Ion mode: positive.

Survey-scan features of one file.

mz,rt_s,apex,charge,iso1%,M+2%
1531.309,318,5.7e1,-,-,-
525.117,318,5.3e1,-,-,-
1321.311,318,3.3e1,-,-,-
589.070,318,3.0e1,-,-,-
332.089,318,2.8e1,-,-,-
509.125,318,2.1e1,-,-,-
592.058,319,6.8e1,-,-,-
211.093,320,2.3e1,-,-,-
999.238,320,2.3e1,-,-,-
799.163,320,6.9e1,-,-,-
507.108,320,6.6e1,-,-,-
584.377,320,3.7e1,-,-,-
565.165,320,3.7e1,-,-,-
186.955,320,2.6e1,-,-,-
845.200,321,9.7e1,-,-,-
507.112,321,6.2e1,-,-,-
416.258,321,7.0e1,-,-,-
209.151,321,4.9e1,-,-,-
195.136,322,8.5e1,-,-,-
424.106,322,3.7e1,-,-,-
993.276,322,3.7e1,-,-,-
149.131,322,3.3e1,-,-,-
835.253,324,6.7e1,-,-,-
836.266,324,4.5e1,1,63,-
185.117,324,2.7e1,-,-,-
815.200,324,2.6e1,-,-,-
757.195,324,2.5e1,-,-,-
891.311,325,2.3e1,-,-,-
520.225,325,7.3e1,-,-,-
890.567,325,4.7e1,-,-,-
867.258,325,2.3e1,-,-,-
186.955,326,3.1e1,-,-,-
465.218,327,4.0e1,-,-,-
891.074,327,2.9e1,-,-,-
521.234,327,2.2e1,-,-,-
261.070,327,3.7e1,-,-,-
685.181,328,2.2e1,-,-,-
491.114,328,7.0e1,-,-,-
743.237,328,3.4e1,-,-,-
681.170,328,2.2e1,-,-,-
890.312,329,3.6e1,-,-,-
392.247,329,3.1e1,-,-,-
741.193,329,4.7e1,1,43,-
803.264,329,2.1e1,-,-,-
112.013,329,2.0e1,-,-,-
833.233,330,8.3e1,-,-,-
740.249,331,4.4e1,-,-,-
829.191,331,3.0e1,-,-,-
746.196,331,9.6e1,-,-,-
331.078,331,9.5e1,-,-,-
773.257,331,6.0e1,-,-,-
963.273,332,6.9e1,1,50,-
714.197,332,6.3e1,-,-,-
514.144,332,3.8e1,-,-,-
711.181,332,8.4e1,-,-,-
736.211,332,3.4e1,-,-,-
671.185,333,7.1e1,-,-,-
672.199,333,2.6e1,-,-,-
715.187,333,6.4e1,-,-,-
802.224,334,5.0e1,-,-,-
666.203,334,4.5e1,-,-,-
742.245,334,3.2e1,-,-,-
890.575,334,2.5e1,-,-,-
595.292,335,9.1e1,-,-,-
635.281,335,7.3e1,-,-,-
890.809,335,2.4e1,-,-,-
741.214,337,6.7e1,-,-,-
493.133,338,5.2e1,-,-,-
401.151,338,2.1e1,-,-,-
600.305,339,4.2e1,-,-,-
829.168,339,3.2e1,-,-,-
997.289,339,2.3e1,-,-,-
141.959,340,3.5e1,-,-,-
186.955,340,2.8e1,-,-,-
743.242,341,4.2e1,-,-,-
815.207,341,2.8e1,-,-,-
660.168,342,3.1e1,-,-,-
711.196,343,7.9e1,-,-,-
671.191,343,3.3e1,-,-,-
579.125,344,8.0e1,-,-,-
757.198,345,2.2e1,-,-,-
253.140,346,3.0e1,-,-,-
330.073,347,4.9e1,-,-,-
595.291,348,2.6e1,-,-,-
271.189,349,5.9e1,-,-,-
451.248,349,3.2e1,-,-,-
111.982,349,2.2e1,-,-,-
407.164,350,3.2e1,-,-,-
219.102,351,6.7e1,-,-,-
719.198,351,3.4e1,-,-,-
371.137,351,2.3e1,-,-,-
141.958,351,4.5e1,-,-,-
983.197,351,2.6e1,-,-,-
227.021,352,3.8e1,-,-,-
139.037,354,6.2e1,-,-,-
237.957,354,6.0e1,-,-,-
121.026,354,4.8e1,-,-,-
925.094,354,2.2e1,-,-,-
832.224,355,3.5e1,-,-,-
689.201,356,5.0e1,-,-,-
527.151,356,4.8e1,-,-,-
341.140,356,5.8e1,-,-,-
311.124,356,5.3e1,-,-,-
797.256,356,4.0e1,-,-,-
687.190,358,4.6e1,-,-,-
741.200,359,5.6e1,1,49,-
799.273,359,2.4e1,-,-,-
211.133,360,7.4e1,-,-,-
271.191,363,2.6e1,-,-,-
807.333,364,4.6e1,1,42,-
353.081,364,3.2e1,-,-,-
659.194,365,8.9e1,1,56,-
827.261,365,6.4e1,-,-,-
527.152,366,4.3e1,-,-,-
331.080,366,3.0e1,-,-,-
761.206,366,2.3e1,-,-,-
797.261,369,5.1e1,-,-,-
113.966,371,4.5e1,-,-,-
186.956,371,3.3e1,-,-,-
335.074,371,2.5e1,-,-,-
799.285,372,2.3e1,-,-,-
823.330,373,9.0e1,-,-,-
643.165,374,2.2e1,-,-,-
316.155,376,3.9e1,-,-,-
271.186,376,2.9e1,-,-,-
689.203,377,8.7e1,1,36,-
331.079,377,3.0e1,-,-,-
111.986,378,2.1e1,-,-,-
197.154,379,5.3e1,-,-,-
683.353,380,7.8e1,1,38,-
257.225,380,6.2e1,-,-,-
161.132,380,6.1e1,-,-,-
413.136,380,5.2e1,-,-,-
613.155,380,3.4e1,-,-,-
847.230,380,2.8e1,-,-,-
895.250,380,2.2e1,-,-,-
515.117,381,4.6e1,-,-,-
671.179,381,2.9e1,-,-,-
447.216,382,7.4e1,-,-,-
778.226,384,8.9e1,1,59,-
810.270,384,8.5e1,-,-,-
807.186,384,6.4e1,2,69,-
1575.477,384,5.6e1,-,-,-
141.958,384,3.9e1,-,-,-
811.287,384,3.6e1,-,-,-
560.168,384,2.5e1,-,-,-
556.156,385,8.8e1,-,-,-
547.283,385,8.2e1,-,-,-
806.190,385,7.0e1,-,-,-
255.210,385,5.2e1,-,-,-
799.256,385,3.6e1,-,-,-
555.144,385,2.2e1,-,-,-
112.012,385,2.5e1,-,-,-
195.135,387,3.2e1,-,-,-
111.982,388,2.2e1,-,-,-
405.115,389,7.1e1,-,-,-
166.086,389,4.3e1,-,-,-
895.261,389,2.4e1,-,-,-
141.961,390,3.6e1,-,-,-
186.956,390,4.4e1,-,-,-
112.016,390,2.5e1,-,-,-
893.792,391,2.0e1,-,-,-
128.951,393,5.8e1,-,-,-
111.981,395,2.2e1,-,-,-
315.228,397,6.7e1,-,-,-
550.301,397,3.8e1,-,-,-
531.291,397,2.6e1,-,-,-
567.309,398,6.6e1,1,42,-
769.352,398,5.6e1,-,-,-
301.251,398,5.1e1,-,-,-
186.953,400,3.4e1,-,-,-
186.958,403,3.5e1,-,-,-
803.236,404,2.3e1,-,-,-
112.016,405,3.2e1,-,-,-
557.162,405,2.5e1,-,-,-
843.226,405,2.3e1,-,-,-
111.984,407,2.7e1,-,-,-
113.963,410,6.6e1,-,-,-
186.956,410,3.6e1,-,-,-
141.958,410,3.9e1,-,-,-
130.966,413,7.0e1,-,-,-
803.224,413,2.9e1,-,-,-
599.172,415,7.9e1,-,-,-
186.958,416,5.2e1,-,-,-
415.151,417,4.5e1,-,-,-
130.966,420,5.8e1,-,-,-
557.155,421,8.7e1,1,37,-
631.144,421,3.1e1,-,-,-
186.957,422,3.9e1,-,-,-
128.951,423,5.4e1,-,-,-
141.958,423,3.8e1,-,-,-
429.994,424,3.3e1,-,-,-
601.314,424,2.2e1,-,-,-
714.060,425,9.7e1,1,46,-
330.072,425,4.7e1,-,-,-
426.025,425,2.2e1,-,-,-
111.981,425,2.0e1,-,-,-
549.135,427,7.9e1,-,-,-
141.962,428,2.4e1,-,-,-
301.066,428,6.9e1,-,-,-
475.338,429,2.3e1,-,-,-
708.374,429,6.8e1,-,-,-
257.187,430,9.5e1,-,-,-
159.116,430,8.5e1,-,-,-
487.337,430,7.8e1,-,-,-
311.220,430,7.7e1,-,-,-
367.184,430,7.6e1,-,-,-
374.286,430,6.6e1,-,-,-
1091.502,430,6.5e1,1,97,-
196.142,430,6.1e1,-,-,-
692.343,430,5.1e1,-,-,-
307.086,430,4.7e1,-,-,-
387.148,430,3.9e1,-,-,-
239.178,430,3.8e1,-,-,-
107.085,430,2.3e1,-,-,-
258.195,430,2.1e1,-,-,-
266.060,430,9.6e1,-,-,-
385.147,430,9.0e1,-,-,-
235.171,430,8.2e1,-,-,-
177.126,430,8.1e1,-,-,-
621.426,430,7.1e1,1,53,-
346.255,430,5.3e1,-,-,-
133.101,430,4.7e1,-,-,-
167.140,430,3.7e1,-,-,-
594.273,430,3.6e1,-,-,-
135.115,430,3.6e1,-,-,-
171.108,430,3.1e1,-,-,-
693.357,430,2.2e1,-,-,-
235.166,431,7.1e1,-,-,-
267.065,431,4.9e1,-,-,-
558.158,431,3.7e1,-,-,-
557.166,432,8.4e1,-,-,-
297.221,433,5.5e1,-,-,-
603.276,433,3.7e1,-,-,-
315.232,433,3.2e1,-,-,-
675.235,433,3.2e1,-,-,-
598.309,433,3.0e1,-,-,-
676.232,433,2.9e1,-,-,-
661.278,434,3.2e1,-,-,-
616.282,436,3.2e1,-,-,-
130.965,436,6.5e1,-,-,-
110.017,437,2.4e1,-,-,-
549.132,438,6.2e1,-,-,-
331.080,438,2.4e1,-,-,-
112.956,438,2.1e1,-,-,-
186.957,439,3.8e1,-,-,-
139.991,441,2.1e1,-,-,-
128.952,442,5.6e1,-,-,-
111.982,443,2.5e1,-,-,-
141.959,444,3.8e1,-,-,-
473.123,444,4.5e1,-,-,-
127.038,444,3.3e1,-,-,-
432.105,444,3.1e1,-,-,-
186.957,445,4.2e1,-,-,-
231.049,445,2.5e1,-,-,-
433.115,445,2.2e1,-,-,-
130.968,446,5.6e1,-,-,-
1461.370,447,2.6e1,-,-,-
599.172,448,6.9e1,1,41,-
211.132,451,4.3e1,1,10,-
510.185,452,7.7e1,-,-,-
238.065,452,5.3e1,-,-,-
130.968,452,5.4e1,-,-,-
251.123,452,3.5e1,-,-,-
279.094,452,3.4e1,-,-,-
111.982,453,2.3e1,-,-,-
612.282,454,2.6e1,-,-,-
377.295,454,2.2e1,-,-,-
713.394,455,6.5e1,-,-,-
376.304,455,5.3e1,-,-,-
348.265,455,4.8e1,-,-,-
177.127,456,9.2e1,-,-,-
159.116,456,8.8e1,-,-,-
355.234,456,6.3e1,-,-,-
625.467,456,6.3e1,-,-,-
1097.559,456,6.0e1,-,-,-
362.292,456,5.1e1,1,30,-
135.116,456,5.0e1,-,-,-
167.142,456,4.9e1,-,-,-
596.297,456,4.6e1,1,58,-
151.112,456,4.5e1,-,-,-
851.547,456,4.4e1,-,-,-
259.209,456,4.1e1,-,-,-
885.229,456,3.7e1,-,-,-
589.441,456,3.3e1,-,-,-
257.223,456,3.1e1,-,-,-
710.406,456,2.9e1,-,-,-
1109.536,456,2.6e1,-,-,-
712.398,456,7.6e1,-,-,-
607.451,456,7.5e1,1,43,-
1098.540,456,6.6e1,-,-,-
133.100,456,6.1e1,-,-,-
699.427,456,6.0e1,1,42,-
696.378,456,3.9e1,-,-,-
1100.555,456,3.6e1,-,-,-
661.488,456,2.5e1,-,-,-
349.264,456,2.0e1,-,-,-
147.118,457,2.6e1,-,-,-
1102.526,457,2.3e1,-,-,-
612.295,457,4.6e1,-,-,-
613.287,458,3.0e1,-,-,-
211.131,458,2.1e1,-,-,-
111.985,459,2.2e1,-,-,-
110.016,459,2.1e1,-,-,-
427.185,460,2.4e1,-,-,-
598.309,461,5.6e1,-,-,-
135.118,461,7.6e1,-,-,-
215.163,461,3.4e1,-,-,-
536.141,461,3.2e1,-,-,-
133.100,462,9.2e1,-,-,-
453.266,462,8.7e1,-,-,-
749.293,462,8.1e1,-,-,-
135.114,462,7.6e1,-,-,-
121.100,462,6.9e1,-,-,-
480.232,462,6.9e1,-,-,-
273.078,462,6.8e1,-,-,-
481.228,462,5.4e1,-,-,-
740.353,462,4.5e1,-,-,-
504.208,462,3.4e1,-,-,-
167.141,462,3.1e1,-,-,-
762.308,462,2.6e1,-,-,-
1462.667,462,2.1e1,1,138,-
741.344,462,2.0e1,-,-,-
750.299,462,8.0e1,-,-,-
105.070,462,5.2e1,-,-,-
467.264,462,3.9e1,1,28,-
123.079,462,3.2e1,-,-,-
115.074,462,2.5e1,-,-,-
753.309,463,2.7e1,-,-,-
524.254,463,3.4e1,-,-,-
268.078,463,3.1e1,-,-,-
111.982,466,2.3e1,-,-,-
130.965,468,5.2e1,-,-,-
128.951,470,5.6e1,-,-,-
113.964,471,7.0e1,-,-,-
115.965,474,2.1e1,-,-,-
141.959,474,4.9e1,-,-,-
524.261,474,2.4e1,-,-,-
602.348,476,5.6e1,-,-,-
505.275,476,5.3e1,-,-,-
257.226,476,9.6e1,-,-,-
679.257,476,3.0e1,-,-,-
283.241,477,7.8e1,1,22,-
513.284,477,5.7e1,1,45,-
529.275,477,2.9e1,-,-,-
1222.555,477,2.3e1,-,-,-
565.289,478,3.8e1,-,-,-
299.232,478,6.2e1,-,-,-
547.289,478,5.7e1,1,45,-
566.309,478,2.6e1,-,-,-
636.214,479,5.3e1,-,-,-
605.285,479,4.9e1,1,40,-
186.959,479,4.0e1,-,-,-
141.962,481,3.4e1,-,-,-
130.966,484,5.7e1,-,-,-
111.983,484,2.3e1,-,-,-
557.163,485,4.5e1,-,-,-
885.239,485,2.2e1,-,-,-
1461.492,487,2.3e1,-,-,-
100.507,488,2.1e1,-,-,-
186.956,488,4.6e1,-,-,-
149.023,489,4.2e1,-,-,-
115.964,490,2.3e1,-,-,-
186.960,490,4.2e1,-,-,-
141.957,493,3.3e1,-,-,-
154.990,493,2.1e1,-,-,-
128.952,497,5.5e1,-,-,-
115.962,497,2.4e1,-,-,-
141.960,499,4.7e1,-,-,-
186.956,501,4.5e1,-,-,-
181.121,504,2.2e1,-,-,-
111.984,505,2.4e1,-,-,-
111.979,508,2.4e1,-,-,-
265.102,511,6.4e1,-,-,-
265.106,511,5.7e1,-,-,-
186.955,513,4.8e1,-,-,-
115.965,514,2.3e1,-,-,-
186.958,516,3.7e1,-,-,-
100.507,516,2.1e1,-,-,-
139.990,517,2.1e1,-,-,-
115.965,518,2.3e1,-,-,-
111.982,519,2.9e1,-,-,-
141.958,528,3.4e1,-,-,-
186.955,530,4.1e1,-,-,-
139.990,533,2.0e1,-,-,-
186.954,534,4.1e1,-,-,-
275.202,534,3.9e1,-,-,-
128.954,539,5.6e1,-,-,-
128.952,543,4.9e1,-,-,-
186.957,543,3.9e1,-,-,-
425.135,546,7.5e1,-,-,-
489.226,546,7.4e1,-,-,-
369.164,546,6.0e1,-,-,-
147.064,546,3.6e1,-,-,-
489.107,546,3.5e1,-,-,-
486.093,547,7.5e1,-,-,-
281.102,547,6.9e1,-,-,-
405.213,547,6.5e1,-,-,-
369.168,547,6.5e1,-,-,-
826.259,547,6.5e1,-,-,-
